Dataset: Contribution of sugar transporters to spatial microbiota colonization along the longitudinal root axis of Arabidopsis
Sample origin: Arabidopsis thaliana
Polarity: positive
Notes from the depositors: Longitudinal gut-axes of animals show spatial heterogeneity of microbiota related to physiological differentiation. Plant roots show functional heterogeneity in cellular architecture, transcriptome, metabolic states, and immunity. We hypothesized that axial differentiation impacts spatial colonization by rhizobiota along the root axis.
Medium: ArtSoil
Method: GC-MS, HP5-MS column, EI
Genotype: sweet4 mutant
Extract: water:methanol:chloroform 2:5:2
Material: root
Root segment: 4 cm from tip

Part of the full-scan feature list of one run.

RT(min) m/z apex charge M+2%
13.59 253.0 7.2e3 1 -
13.59 309.1 2.2e3 1 19
13.62 118.9 1.4e3 - -
13.62 292.1 1.1e4 1 15
13.63 333.1 2.0e3 - -
13.63 204.0 3.8e3 - -
13.64 247.1 2.8e3 - -
13.67 332.0 1.6e3 - -
13.68 221.0 1.1e4 1 9
13.68 201.1 3.7e3 1 -
13.68 152.0 2.5e3 - -
13.68 135.0 2.1e3 - -
13.69 103.0 9.9e3 - -
13.69 251.1 8.2e3 1 -
13.69 317.1 5.7e3 1 17
13.69 140.0 3.7e3 - -
13.69 104.0 3.2e3 - -
13.69 310.1 2.8e3 - -
13.69 193.0 2.1e3 - -
13.69 140.9 1.3e3 - -
13.69 188.0 3.7e3 - -
13.69 247.1 2.7e3 - -
13.69 258.1 1.7e3 - -
13.69 220.0 1.3e3 - -
13.70 257.1 5.0e3 - -
13.70 97.0 2.1e3 - -
13.71 229.0 1.4e3 - -
13.73 174.0 2.0e3 - -
13.74 277.1 1.8e3 - -
13.74 276.0 1.6e3 - -
13.75 293.1 3.1e3 - -
13.75 307.1 1.9e3 1 -
13.75 294.1 1.5e3 - -
13.75 292.1 8.5e3 - -
13.75 205.1 2.3e3 - -
13.75 333.1 1.7e3 - -
13.75 305.0 1.8e3 - -
13.78 204.0 2.6e3 - -
13.80 118.0 1.8e3 - -
13.82 214.1 1.8e3 - -
